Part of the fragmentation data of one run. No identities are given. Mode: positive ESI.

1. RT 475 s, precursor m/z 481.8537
(89.059 11)
(97.102 6)
(133.085 12)
(177.111 8)
(267.264 6)
(311.295 100)
(312.299 19)
(463.397 9)
(464.401 5)
(480.297 6)

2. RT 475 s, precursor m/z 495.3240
(89.060 18)
(133.087 17)
(134.090 3)
(177.113 14)
(221.141 6)
(267.270 4)
(311.295 100)
(312.297 30)
(313.305 5)
(495.324 94)

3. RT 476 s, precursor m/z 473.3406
(87.044 5)
(89.059 25)
(133.085 18)
(155.097 3)
(171.139 3)
(177.114 10)
(221.139 5)
(267.268 5)
(311.295 100)
(312.299 20)

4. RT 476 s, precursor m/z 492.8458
(89.059 10)
(133.087 15)
(177.112 7)
(221.134 3)
(267.269 4)
(297.281 3)
(311.294 100)
(312.262 2)
(312.301 23)
(484.841 4)

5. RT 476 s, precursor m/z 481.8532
(89.060 23)
(90.062 6)
(133.087 20)
(177.111 5)
(232.127 6)
(311.295 100)
(312.297 23)
(313.310 7)
(463.398 21)
(464.408 13)

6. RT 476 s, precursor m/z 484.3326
(85.104 6)
(89.059 11)
(133.089 7)
(166.093 4)
(254.147 4)
(267.267 7)
(311.294 100)
(312.300 30)
(481.259 4)
(482.421 4)

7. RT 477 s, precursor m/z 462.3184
(89.059 22)
(95.087 10)
(98.984 19)
(133.085 15)
(171.140 7)
(177.110 6)
(239.133 5)
(267.264 14)
(311.294 100)
(312.298 22)

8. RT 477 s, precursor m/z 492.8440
(89.057 12)
(133.087 22)
(177.114 8)
(221.137 5)
(232.128 5)
(267.243 4)
(267.269 4)
(290.221 4)
(311.294 100)
(312.300 19)

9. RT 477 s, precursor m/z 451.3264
(89.060 36)
(133.087 42)
(171.136 6)
(177.113 14)
(178.115 5)
(221.139 12)
(227.200 7)
(267.270 5)
(311.295 100)
(312.299 21)

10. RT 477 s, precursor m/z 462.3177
(85.101 10)
(89.059 18)
(95.087 12)
(97.102 9)
(98.983 11)
(133.083 10)
(151.095 10)
(297.279 13)
(311.293 100)
(312.299 21)

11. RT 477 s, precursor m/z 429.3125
(89.059 34)
(90.063 13)
(120.079 18)
(133.086 51)
(171.137 20)
(177.113 36)
(227.200 19)
(311.297 100)
(312.298 41)
(427.352 13)

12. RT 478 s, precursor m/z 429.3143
(89.058 26)
(131.070 5)
(133.087 35)
(171.138 8)
(177.112 13)
(227.203 12)
(311.295 100)
(312.297 20)
(313.302 8)
(353.219 5)

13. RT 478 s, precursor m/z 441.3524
(81.064 7)
(87.040 9)
(177.163 7)
(196.081 8)
(227.197 7)
(267.267 13)
(311.295 42)
(312.301 7)
(331.696 9)
(441.356 100)

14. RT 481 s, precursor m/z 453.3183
(85.030 2)
(89.062 2)
(98.986 2)
(133.085 4)
(178.951 2)
(260.029 2)
(311.299 14)
(312.305 2)
(351.721 3)
(453.321 100)

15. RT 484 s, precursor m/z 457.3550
(173.119 3)
(177.114 3)
(311.294 100)
(312.298 9)
(323.298 4)
(421.350 3)
(422.358 3)
(455.327 3)
(455.378 5)
(457.352 80)

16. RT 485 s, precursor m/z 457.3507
(120.080 17)
(133.083 5)
(166.087 10)
(185.103 6)
(309.278 6)
(311.295 81)
(312.300 17)
(360.186 6)
(366.417 6)
(457.351 100)

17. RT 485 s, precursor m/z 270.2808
(84.080 5)
(253.212 5)
(267.823 4)
(270.277 100)

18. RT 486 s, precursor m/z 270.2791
(158.146 3)
(270.281 100)

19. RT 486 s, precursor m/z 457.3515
(95.085 24)
(107.084 9)
(120.079 15)
(133.083 10)
(166.088 9)
(311.297 100)
(311.370 10)
(312.302 43)
(455.354 15)
(457.351 76)

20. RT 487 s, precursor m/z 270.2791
(84.080 6)
(85.061 2)
(85.104 7)
(99.118 6)
(113.130 4)
(130.121 2)
(173.203 4)
(235.202 2)
(251.141 2)
(270.282 100)

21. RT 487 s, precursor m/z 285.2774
(81.068 24)
(85.101 31)
(97.101 26)
(99.116 23)
(103.074 31)
(117.082 24)
(135.115 21)
(157.122 20)
(246.858 32)
(285.279 100)

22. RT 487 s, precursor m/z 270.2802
(84.077 7)
(85.099 10)
(140.144 5)
(250.769 6)
(270.276 100)

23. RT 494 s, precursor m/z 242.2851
(97.100 6)
(242.286 100)

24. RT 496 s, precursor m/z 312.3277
(83.082 3)
(85.099 3)
(86.103 3)
(139.073 2)
(163.156 4)
(173.120 2)
(200.204 3)
(270.140 3)
(293.238 3)
(312.325 100)

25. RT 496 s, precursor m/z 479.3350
(98.984 8)
(107.068 3)
(117.091 2)
(311.296 100)
(312.297 33)
(313.301 4)
(461.379 9)
(462.390 3)
(477.430 3)
(479.334 26)

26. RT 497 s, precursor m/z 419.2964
(159.121 11)
(241.197 5)
(267.270 5)
(311.178 5)
(311.295 100)
(312.303 13)
(313.315 5)
(400.339 7)
(402.339 5)
(417.373 7)

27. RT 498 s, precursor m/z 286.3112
(85.101 4)
(149.133 3)
(168.977 4)
(179.090 7)
(284.293 11)
(286.313 100)

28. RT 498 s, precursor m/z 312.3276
(83.088 3)
(117.090 3)
(172.126 3)
(256.261 4)
(270.322 3)
(271.137 4)
(290.795 3)
(309.851 4)
(310.308 7)
(312.327 100)

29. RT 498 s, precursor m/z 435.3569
(98.984 100)
(111.118 3)
(116.993 9)
(213.006 5)
(267.181 5)
(311.293 20)
(312.289 5)
(321.322 3)
(418.364 4)
(433.310 4)

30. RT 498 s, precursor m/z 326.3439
(88.071 4)
(152.143 4)
(159.122 4)
(256.207 5)
(268.304 5)
(279.227 6)
(285.297 5)
(324.320 12)
(324.360 4)
(326.344 100)

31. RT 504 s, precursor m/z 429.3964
(95.090 6)
(109.101 100)
(127.113 22)
(164.086 6)
(191.100 6)
(203.103 8)
(319.299 7)
(393.367 22)
(394.372 6)
(427.359 20)

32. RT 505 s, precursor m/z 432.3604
(98.984 100)
(109.100 22)
(163.113 11)
(164.086 20)
(191.108 62)
(192.111 13)
(197.009 12)
(203.110 13)
(415.354 13)
(432.362 46)

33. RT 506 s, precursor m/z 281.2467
(84.081 51)
(85.065 55)
(97.104 100)
(107.066 66)
(124.071 43)
(139.111 45)
(224.238 57)
(245.240 51)
(246.228 55)
(266.283 45)

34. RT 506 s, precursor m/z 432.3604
(98.984 100)
(109.100 21)
(116.993 15)
(151.077 11)
(152.086 13)
(164.081 17)
(191.107 39)
(229.008 12)
(325.313 15)
(430.374 14)

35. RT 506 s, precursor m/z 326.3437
(111.080 3)
(130.075 3)
(131.084 3)
(157.886 4)
(195.104 3)
(282.288 4)
(284.127 4)
(284.296 76)
(285.295 16)
(326.343 100)

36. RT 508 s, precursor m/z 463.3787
(93.071 9)
(98.984 100)
(139.074 8)
(151.076 22)
(201.159 7)
(312.297 7)
(339.328 9)
(445.380 8)
(446.368 8)
(463.374 64)

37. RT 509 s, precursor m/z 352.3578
(83.073 9)
(100.078 17)
(142.076 14)
(157.102 9)
(160.084 13)
(184.897 12)
(267.216 11)
(289.228 12)
(319.256 11)
(352.353 100)

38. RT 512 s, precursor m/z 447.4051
(89.058 61)
(97.101 24)
(133.085 42)
(151.095 19)
(177.107 24)
(195.122 46)
(311.291 100)
(312.299 34)
(399.237 19)
(447.401 69)

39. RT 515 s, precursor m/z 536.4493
(133.083 4)
(253.745 3)
(282.275 7)
(282.316 5)
(299.300 3)
(311.294 100)
(312.296 23)
(313.310 4)
(371.087 4)
(536.449 33)

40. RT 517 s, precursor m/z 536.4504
(175.156 5)
(227.202 6)
(282.284 5)
(282.316 5)
(311.294 100)
(312.298 7)
(356.069 5)
(371.110 4)
(533.459 4)
(536.451 38)

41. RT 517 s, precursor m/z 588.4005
(95.088 7)
(183.177 12)
(199.170 7)
(227.200 100)
(228.204 14)
(255.233 11)
(558.009 5)
(585.436 37)
(585.914 8)
(586.424 18)

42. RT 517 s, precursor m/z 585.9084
(133.086 7)
(183.175 6)
(199.171 4)
(227.200 100)
(228.203 22)
(567.500 5)
(582.905 12)
(583.429 5)
(583.929 5)
(585.906 22)

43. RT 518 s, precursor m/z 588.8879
(133.086 7)
(227.200 100)
(228.204 22)
(311.300 9)
(334.244 7)
(558.024 7)
(585.436 13)
(585.904 22)
(586.429 10)
(588.888 49)

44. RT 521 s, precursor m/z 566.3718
(227.201 48)
(228.203 7)
(282.282 5)
(283.263 4)
(310.311 3)
(311.297 3)
(333.186 3)
(563.887 6)
(564.388 6)
(566.373 100)

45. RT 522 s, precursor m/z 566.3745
(117.090 7)
(146.106 6)
(227.202 59)
(228.203 8)
(283.266 5)
(310.313 8)
(311.296 8)
(563.901 7)
(564.397 14)
(566.373 100)

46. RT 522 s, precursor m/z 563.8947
(227.200 100)
(228.204 13)
(255.236 13)
(283.285 11)
(311.296 9)
(525.461 8)
(560.495 10)
(561.318 20)
(561.501 12)
(563.889 33)

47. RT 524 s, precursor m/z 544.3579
(171.135 4)
(227.201 27)
(228.206 6)
(311.295 14)
(312.290 5)
(488.541 4)
(541.425 6)
(541.871 8)
(542.418 7)
(544.360 100)

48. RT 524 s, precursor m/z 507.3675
(109.094 5)
(183.932 6)
(209.120 6)
(227.199 14)
(339.329 34)
(340.343 8)
(504.448 7)
(505.347 6)
(505.467 10)
(507.362 100)

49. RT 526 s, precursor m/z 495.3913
(98.984 100)
(116.993 6)
(138.090 5)
(174.095 5)
(267.175 25)
(432.258 5)
(435.364 33)
(436.355 8)
(457.079 5)
(457.342 5)

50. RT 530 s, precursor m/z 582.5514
(252.266 17)
(264.269 100)
(265.273 23)
(282.279 11)
(546.524 21)
(547.532 13)
(561.482 12)
(562.489 12)
(564.535 67)
(565.533 15)

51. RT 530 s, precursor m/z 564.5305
(123.118 25)
(264.273 30)
(265.252 21)
(282.280 100)
(310.309 88)
(327.337 24)
(561.324 21)
(561.488 41)
(562.335 15)
(564.528 18)

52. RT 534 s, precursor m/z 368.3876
(85.098 6)
(101.079 3)
(111.118 4)
(120.089 3)
(205.203 5)
(298.309 3)
(332.334 4)
(349.340 3)
(366.375 19)
(368.392 100)

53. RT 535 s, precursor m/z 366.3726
(83.082 18)
(125.140 27)
(135.118 21)
(144.139 33)
(157.096 27)
(198.190 21)
(324.331 18)
(349.342 40)
(364.358 40)
(366.376 100)

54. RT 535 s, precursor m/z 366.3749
(95.091 18)
(99.086 23)
(112.127 19)
(144.131 19)
(150.086 15)
(156.144 41)
(211.147 26)
(336.368 16)
(349.346 28)
(366.372 100)

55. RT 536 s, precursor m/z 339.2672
(95.086 61)
(121.099 83)
(133.106 100)
(163.150 69)
(164.023 72)
(199.148 58)
(220.125 78)
(226.217 100)
(255.208 58)
(311.272 47)

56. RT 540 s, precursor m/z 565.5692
(281.298 20)
(282.281 100)
(283.283 16)
(299.307 21)
(309.324 15)
(310.310 98)
(311.311 20)
(312.319 6)
(327.336 25)
(565.568 88)

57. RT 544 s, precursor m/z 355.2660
(81.068 49)
(145.102 100)
(147.117 38)
(150.132 34)
(159.122 65)
(173.134 37)
(183.118 42)
(247.168 38)
(249.183 69)
(261.183 39)

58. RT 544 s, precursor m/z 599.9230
(87.043 31)
(199.166 23)
(227.199 100)
(228.208 28)
(255.234 78)
(256.231 18)
(323.267 21)
(597.429 22)
(597.520 63)
(599.924 27)

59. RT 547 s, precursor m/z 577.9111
(81.027 26)
(175.130 31)
(186.123 28)
(227.198 89)
(233.174 23)
(255.231 100)
(559.475 30)
(575.388 34)
(575.460 22)
(577.917 49)

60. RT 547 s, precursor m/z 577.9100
(117.090 39)
(227.200 79)
(228.210 21)
(233.174 26)
(255.231 100)
(256.236 33)
(559.470 25)
(575.383 23)
(576.382 23)
(577.916 65)

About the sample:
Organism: Homo sapiens
MS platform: maXis
Study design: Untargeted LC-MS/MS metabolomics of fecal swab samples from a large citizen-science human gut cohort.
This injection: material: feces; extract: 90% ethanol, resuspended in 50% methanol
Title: AmericanGut3K dataset
Tags: Fecal
